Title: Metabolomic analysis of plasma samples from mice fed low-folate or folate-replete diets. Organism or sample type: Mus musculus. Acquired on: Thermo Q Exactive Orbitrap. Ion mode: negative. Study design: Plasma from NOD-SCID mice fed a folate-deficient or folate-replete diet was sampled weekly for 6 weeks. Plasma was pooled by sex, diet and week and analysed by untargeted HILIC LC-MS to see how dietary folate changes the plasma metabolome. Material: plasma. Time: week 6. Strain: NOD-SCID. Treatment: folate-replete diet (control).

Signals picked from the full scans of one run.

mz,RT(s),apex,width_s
580.328,114,3.0e7,22
171.139,114,2.8e6,13
261.008,114,1.1e6,8
464.278,114,9.6e5,20
498.290,114,8.4e5,16
152.996,114,6.6e5,21
193.124,114,6.2e5,9
556.328,115,4.2e7,22
409.237,115,1.1e7,22
226.145,115,1.1e6,7
463.284,115,7.8e5,26
359.191,115,7.4e5,13
185.119,115,5.5e5,9
578.312,115,5.2e5,22
602.311,115,4.9e5,18
495.330,115,4.5e5,24
630.342,115,4.4e5,24
468.250,115,4.3e5,23
230.997,116,1.1e8,8
151.040,116,1.0e7,8
157.124,116,9.9e6,7
169.124,116,1.6e6,8
554.312,116,1.4e6,20
165.041,116,1.4e6,9
436.256,116,1.3e6,22
270.208,116,7.0e5,10
307.065,116,5.2e5,13
143.108,118,1.4e6,5
167.108,118,6.3e5,8
92.026,118,4.3e5,8
165.092,119,3.6e6,8
494.326,119,1.7e6,22
407.221,119,4.5e5,18
222.114,120,7.6e5,8
221.082,120,7.6e5,7
555.316,120,4.5e5,18
155.108,122,9.2e5,8
375.186,122,7.9e5,8
200.130,123,3.5e6,6
187.089,123,6.1e5,10
207.059,124,5.9e5,12
242.177,126,2.7e7,7
198.114,126,2.3e6,7
166.055,126,1.9e6,5
143.108,127,1.1e7,10
129.092,128,4.5e6,6
514.285,128,4.2e6,8
391.286,128,8.7e5,10
186.114,128,5.2e5,7
228.161,129,2.4e6,6
187.008,129,1.8e6,7
171.103,129,9.4e5,8
246.114,129,4.9e5,6
179.035,130,4.9e6,6
145.077,130,1.4e6,6
237.125,130,1.3e6,15
378.243,130,1.1e6,8
142.070,130,5.4e5,3
283.192,130,5.3e5,6
263.150,130,4.8e5,5
241.085,130,4.3e5,3
412.118,131,1.3e7,6
129.056,131,1.2e7,16
115.077,131,1.1e7,6
300.182,131,3.7e6,6
309.102,131,3.2e6,6
172.098,131,2.2e6,5
428.113,131,1.8e6,5
407.281,131,1.4e6,6
257.176,131,1.3e6,5
825.740,131,9.8e5,9
185.028,131,9.5e5,12
153.020,131,7.3e5,9
214.145,131,6.8e5,3
300.193,131,6.4e5,6
414.098,131,6.3e5,6
281.176,131,6.3e5,6
255.161,131,6.1e5,6
242.140,131,4.9e5,5
321.139,131,4.8e5,5
216.088,133,6.6e6,8
128.036,133,1.9e6,9
241.145,133,5.6e5,7
246.992,134,1.5e6,10
206.083,135,9.0e5,16
89.025,135,5.4e5,128
222.027,143,1.0e6,31
172.992,145,3.7e7,5
166.055,145,2.8e6,27
93.035,149,4.4e5,12
91.022,154,1.2e6,16
165.056,155,4.3e5,20
94.981,158,3.6e6,59
192.067,160,2.7e6,29
131.072,160,1.0e6,24
143.108,160,5.0e5,106
230.997,161,9.8e5,12
249.023,161,4.7e5,11
158.083,163,9.3e5,18
156.031,164,4.4e5,32
158.083,168,9.1e5,13
202.073,168,8.8e5,32
115.040,170,3.1e6,17
188.987,173,7.0e5,9
101.061,174,1.3e6,24
246.992,176,5.6e6,11
398.102,181,2.0e6,33
125.036,181,4.4e5,15
428.113,182,1.9e6,37
190.055,182,5.6e5,23
217.018,184,9.2e5,11
166.055,186,3.0e6,25
121.030,186,2.2e6,14
94.981,188,3.6e6,6
94.981,190,3.6e6,18
430.109,190,5.8e5,38
245.094,190,5.6e5,18
166.055,192,3.0e6,6
203.998,192,5.6e5,11
117.056,194,3.4e6,17
94.981,195,3.6e6,7
327.073,200,8.7e5,26
94.981,203,3.6e6,5
166.055,205,3.0e6,16
202.051,207,2.0e6,16
124.992,207,1.9e6,11
183.067,213,5.8e5,13
87.045,215,9.7e5,22
89.025,215,4.4e5,42
166.055,232,3.1e6,19
279.996,235,1.5e6,13
111.020,236,5.4e5,13
166.055,239,3.1e6,7
204.067,240,2.7e6,15
94.981,242,4.0e6,50
212.003,244,4.7e7,15
79.957,244,4.5e5,15
179.035,245,9.6e5,21
166.055,246,3.1e6,8
103.040,249,6.3e6,9
166.055,252,3.2e6,8
146.909,252,7.4e5,5
146.909,256,8.6e5,5
103.040,257,6.7e6,12
87.009,261,2.0e6,5
94.981,262,3.9e6,13
166.055,262,3.3e6,6
128.036,262,7.7e5,7
87.009,264,2.9e6,5
214.018,265,1.1e6,14
87.009,268,3.0e6,11
91.022,268,5.6e5,159
143.108,271,4.5e5,112
89.025,271,4.4e5,21
128.036,272,1.6e6,11
128.036,278,2.2e6,7
110.976,278,6.5e5,12
112.052,282,8.2e5,15
115.071,283,4.4e5,15
94.981,284,4.0e6,53
218.104,284,9.8e5,29
166.055,288,3.2e6,20
164.072,288,2.9e6,5
166.055,297,3.1e6,5
111.020,300,1.7e6,19
408.142,300,8.6e5,16
164.072,301,1.4e7,11
174.099,301,7.1e6,9
243.063,302,9.9e5,18
147.045,302,7.3e5,18
411.124,302,4.9e5,24
173.096,303,5.4e5,19
166.018,305,4.8e6,15
425.121,306,5.1e5,14
181.051,307,5.4e6,17
245.078,308,4.4e5,17
196.029,315,1.6e6,20
172.958,320,7.2e5,15
76.970,321,4.9e5,210
94.981,322,4.0e6,12
166.055,322,3.3e6,25
103.040,322,1.4e6,20
89.025,328,1.8e6,6
130.088,329,5.5e6,5
885.556,335,6.1e5,92
139.007,335,5.3e5,89
94.981,338,4.3e6,95
132.868,339,4.9e5,72
160.062,339,4.5e5,19
166.055,340,3.7e6,22
89.024,342,1.2e8,5
130.088,342,3.2e7,17
137.105,344,5.8e6,17
221.013,344,8.4e5,16
270.976,345,5.0e6,16
271.975,345,5.1e5,16
114.936,345,4.3e5,158
89.025,346,1.3e8,12
288.986,346,1.8e6,16
269.979,346,1.2e6,16
115.021,346,6.9e5,16
348.954,346,6.8e5,15
192.998,346,6.1e5,16
123.902,346,5.6e5,93
366.964,346,5.0e5,16
287.990,346,4.4e5,16
187.042,347,3.9e7,15
186.046,347,9.5e6,15
90.028,347,4.6e6,17
87.009,347,4.9e5,16
826.408,348,7.4e5,78
201.058,350,8.4e5,13
89.028,350,8.2e5,9
187.049,350,4.8e5,9
89.028,350,4.4e5,16
166.055,354,3.5e6,55
103.040,355,1.7e6,18
194.046,355,7.0e5,22
89.025,360,1.8e7,5
130.088,361,1.1e7,8
89.025,365,1.0e7,12
130.088,366,1.7e7,5
152.003,367,4.6e5,16
137.105,369,4.9e6,16
132.868,369,6.0e5,5
128.036,370,1.2e6,8
135.032,372,1.3e6,18
267.074,373,6.8e6,18
76.970,374,4.6e5,14
196.073,376,9.7e5,16
154.058,380,1.7e6,6
119.035,380,5.9e5,14
155.010,381,1.8e6,7
302.001,381,8.6e5,19
132.868,381,7.7e5,15
111.020,382,1.5e6,14
129.039,382,7.2e5,11
128.036,383,1.3e7,15
148.044,383,4.0e6,15
134.049,383,5.9e5,13
203.083,384,2.2e7,16
139.052,384,4.6e5,14
377.049,386,1.5e6,18
429.155,386,8.5e5,14
414.171,386,6.3e5,16
132.868,387,8.3e5,5
134.865,387,6.2e5,67
116.051,387,5.8e5,18
225.065,389,8.6e5,23
408.091,389,6.2e5,21
132.868,390,7.5e5,53
172.958,394,9.5e5,33
170.997,395,5.8e5,139
139.007,395,5.6e5,103
495.120,397,6.6e5,21
348.088,397,5.4e5,22
187.073,400,1.5e6,15
163.062,402,5.6e6,5
242.079,403,6.1e5,13
137.036,408,9.2e5,6
146.046,408,8.5e5,9
163.062,410,2.6e7,14
124.992,410,2.5e7,12
119.035,410,3.4e6,15
327.130,410,2.2e6,12
291.090,410,8.6e5,11
223.028,410,7.0e5,21
223.009,410,5.6e5,15
185.043,410,5.5e5,15
247.063,410,4.9e5,11
101.025,410,4.5e5,15
173.057,410,4.3e5,15
189.041,415,2.0e6,14
243.063,417,4.3e6,14
146.083,417,5.0e5,14
155.047,421,4.8e5,14
172.958,427,1.4e6,43
122.086,427,8.1e5,5
117.075,427,6.6e5,5
91.022,428,5.0e5,32
293.115,429,5.4e5,15
259.130,430,1.4e6,18
76.970,430,4.9e5,86
868.552,432,5.0e5,32
116.072,433,1.9e7,13
122.086,433,1.6e6,6
868.983,433,4.4e5,33
868.697,435,5.3e5,43
868.840,436,5.5e5,38
129.020,436,4.8e5,27
94.981,440,3.9e6,7
282.085,441,7.5e5,14
94.981,443,4.1e6,6
152.996,445,1.6e6,7
173.057,445,4.9e5,14
114.056,449,7.1e6,13
166.055,449,3.1e6,11
123.902,449,8.2e5,117
120.070,451,1.7e6,11
187.109,455,4.6e5,13
94.981,458,3.9e6,7
94.981,461,4.1e6,13
179.057,461,6.8e5,19
180.067,462,1.4e7,13
354.033,462,1.9e6,14
383.123,462,1.2e6,13
287.125,462,9.0e5,18
391.155,462,5.9e5,15
269.115,462,5.2e5,17
190.094,464,5.4e6,14
393.151,464,9.3e5,12
202.049,464,8.4e5,18
364.060,464,7.0e5,14
172.958,465,1.0e6,12
105.019,466,6.0e5,15
149.046,467,6.6e5,18
94.981,471,4.1e6,8
166.055,471,2.8e6,15
166.055,477,2.9e6,8
172.958,483,1.7e6,30
154.948,483,8.1e5,72
277.087,483,6.8e5,11
242.115,483,4.4e5,17
135.030,485,1.8e6,5
167.021,490,8.7e5,4
173.093,491,7.4e5,12
132.031,491,4.5e5,15
94.981,493,4.4e6,7
91.022,493,5.0e5,69
135.030,496,4.9e6,9
164.039,496,9.7e5,9
335.050,501,1.3e7,9
189.003,501,7.1e5,9
245.115,501,5.9e5,13
168.019,501,5.3e5,11
169.850,501,4.3e5,8
167.021,503,3.6e7,11
357.032,503,5.4e5,8
166.014,503,4.8e5,11
80.917,504,7.5e5,5
245.044,505,1.1e6,12
222.765,505,4.6e5,8
270.946,506,7.7e5,13
303.059,506,4.3e5,8
178.816,507,1.3e6,11
123.902,507,1.2e6,11
89.025,507,9.9e5,5
176.818,507,8.0e5,12
180.813,507,6.2e5,11
181.072,507,4.8e5,11
325.095,507,4.3e5,8
135.030,508,1.2e7,11
279.053,508,1.7e6,8
323.080,508,9.9e5,15
239.004,508,5.4e5,15
169.834,511,1.6e6,11
167.837,511,1.1e6,12
171.832,511,7.7e5,11
252.885,512,5.6e5,9
134.866,513,4.6e6,15
132.868,513,4.4e6,29
226.997,513,3.9e6,11
80.917,513,1.7e6,12
78.919,513,1.6e6,13
136.863,513,1.4e6,30
254.882,513,5.4e5,11
173.009,513,4.7e5,11
157.037,514,1.9e6,14
650.142,514,7.8e5,10
172.830,514,6.5e5,13
142.999,514,4.8e5,12
258.983,515,1.1e6,7
312.909,515,4.7e5,8
208.935,517,2.4e6,9
96.970,517,1.1e6,6
210.932,517,9.4e5,10
92.928,517,9.3e5,7
311.125,517,4.4e5,8
361.008,519,2.0e6,8
198.089,519,1.5e6,10
165.041,519,1.0e6,9
286.912,519,8.9e5,10
360.012,519,4.5e5,8
232.925,520,8.9e5,13
471.080,520,8.2e5,10
507.057,520,5.7e5,12
248.055,520,4.9e5,19
283.030,521,3.8e6,12
318.011,521,1.6e6,10
282.034,521,9.9e5,10
319.007,522,6.4e6,10
94.925,522,8.2e5,17
130.889,522,7.6e5,10
196.065,522,5.3e5,20
246.058,524,1.4e6,20
92.928,524,1.2e6,13
128.892,524,6.6e5,10
128.036,525,1.1e6,7
98.967,525,7.0e5,15
96.970,526,1.6e6,13
